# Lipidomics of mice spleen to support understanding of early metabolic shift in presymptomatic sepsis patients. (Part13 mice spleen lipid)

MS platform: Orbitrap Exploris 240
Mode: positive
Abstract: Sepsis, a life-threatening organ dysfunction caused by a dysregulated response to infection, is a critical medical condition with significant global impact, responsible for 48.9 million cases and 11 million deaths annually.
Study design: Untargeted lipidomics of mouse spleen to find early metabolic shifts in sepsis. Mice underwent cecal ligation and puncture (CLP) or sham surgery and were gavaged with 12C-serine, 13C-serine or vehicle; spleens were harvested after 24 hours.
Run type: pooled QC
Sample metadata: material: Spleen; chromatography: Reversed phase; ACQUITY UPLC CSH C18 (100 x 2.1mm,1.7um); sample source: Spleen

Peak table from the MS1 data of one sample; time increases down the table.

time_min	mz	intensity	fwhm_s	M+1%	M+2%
14.51	1350.432	6.5e5	4	122	-
14.51	1225.341	5.0e5	5	-	-
14.53	1040.245	3.0e6	3	104	103
14.53	1296.286	1.2e6	8	-	-
14.53	1431.346	8.5e5	5	86	-
14.53	966.226	6.2e5	4	68	67
14.53	852.250	5.5e5	14	-	-
14.54	1235.363	3.3e6	3	100	79
14.54	1234.362	2.6e6	3	-	-
14.54	1301.364	5.9e5	5	-	-
14.54	1287.188	5.7e5	3	90	88
14.54	1101.303	5.6e5	6	-	-
14.55	1312.302	7.8e5	10	-	-
14.55	1402.245	5.4e5	5	-	-
14.55	1340.278	4.8e5	3	-	-
14.56	592.675	3.4e6	4	51	-
14.56	1265.393	1.7e6	3	-	-
14.56	1294.285	1.1e6	18	-	-
14.56	1368.281	9.0e5	4	-	-
14.56	1341.277	6.6e5	3	97	88
14.57	962.322	2.4e6	3	89	82
14.57	650.645	2.0e6	4	-	-
14.57	1297.284	9.4e5	12	-	-
14.57	1251.231	9.3e5	6	-	-
14.57	672.626	8.0e5	3	-	-
14.57	1249.234	5.6e5	3	-	-
14.58	1356.320	4.6e6	8	100	108
14.58	844.276	1.7e6	3	71	57
14.58	651.648	1.5e6	3	-	-
14.58	482.405	5.6e5	20	-	-
14.59	1189.516	2.8e6	3	-	-
14.59	1229.400	2.6e6	4	-	-
14.59	203.086	2.4e6	5	-	-
14.59	355.070	1.9e6	4	34	-
14.59	1215.386	1.9e6	4	-	-
14.59	1295.285	1.2e6	12	-	-
14.59	285.010	1.1e6	4	-	-
14.59	429.089	9.0e5	3	-	-
14.59	1362.308	8.9e5	28	66	-
14.59	373.099	6.6e5	5	-	-
14.59	297.847	6.5e5	3	-	-
14.59	1274.255	6.5e5	9	-	-
14.60	1230.413	5.5e6	4	101	108
14.60	1111.290	1.9e6	4	74	92
14.60	359.028	1.9e6	4	-	-
14.60	1175.349	1.9e6	3	50	-
14.60	299.062	1.8e6	4	-	-
14.60	1192.193	1.5e6	3	-	-
14.60	1174.353	1.5e6	3	-	-
14.60	1431.376	1.5e6	3	-	-
14.60	1173.353	1.1e6	3	-	-
14.60	268.978	1.1e6	4	-	-
14.60	1188.147	1.1e6	3	-	-
14.60	297.598	9.3e5	3	-	-
14.60	297.348	8.4e5	4	-	-
14.60	297.098	8.1e5	4	-	-
14.60	225.043	6.3e5	3	-	-
14.60	630.193	5.6e5	21	-	-
14.61	1355.333	2.9e6	5	-	-
14.61	833.278	1.4e6	3	79	-
14.61	223.064	1.1e6	34	-	-
14.61	1270.350	6.2e5	5	-	-
14.62	1130.330	2.0e6	3	85	102
14.62	1354.332	1.9e6	5	-	-
14.62	832.278	1.6e6	3	-	-
14.62	1248.342	9.7e5	10	106	92
14.62	1043.245	8.9e5	3	-	-
14.62	548.504	6.7e5	10	-	-
14.62	1076.304	6.0e5	16	-	-
14.62	1040.336	5.7e5	3	-	-
14.63	1261.378	4.0e6	4	-	-
14.63	1260.376	3.0e6	4	-	-
14.63	1041.246	1.3e6	5	-	-
14.64	1085.344	1.9e6	3	91	63
14.64	1084.343	1.5e6	3	-	-
14.64	1381.418	1.1e6	6	125	71
14.64	1235.328	9.0e5	3	75	-
14.64	1380.420	7.5e5	8	-	-
14.65	658.611	1.7e6	4	31	-
14.65	1250.234	6.7e5	13	111	-
14.67	1057.276	4.7e6	4	-	-
14.67	1059.276	2.8e6	4	-	-
14.67	636.629	2.7e6	4	40	-
14.67	1061.275	8.6e5	4	-	-
14.67	288.922	7.3e5	37	-	-
14.67	629.196	7.2e5	68	-	-
14.67	618.619	6.3e5	4	-	-
14.67	670.241	5.2e5	9	-	-
14.68	1484.440	4.7e6	5	122	-
14.68	1463.327	3.7e6	3	142	-
14.68	1429.369	2.6e6	3	66	-
14.68	359.029	1.6e6	4	31	-
14.68	1469.428	1.3e6	4	-	-
14.68	1427.383	1.2e6	3	134	-
14.68	1443.708	1.2e6	4	-	-
14.68	1483.425	1.0e6	5	-	-
14.68	360.975	7.0e5	3	-	-
14.68	1190.275	5.7e5	5	99	-
14.68	1193.259	5.3e5	5	-	-
14.68	709.717	5.3e5	3	73	-
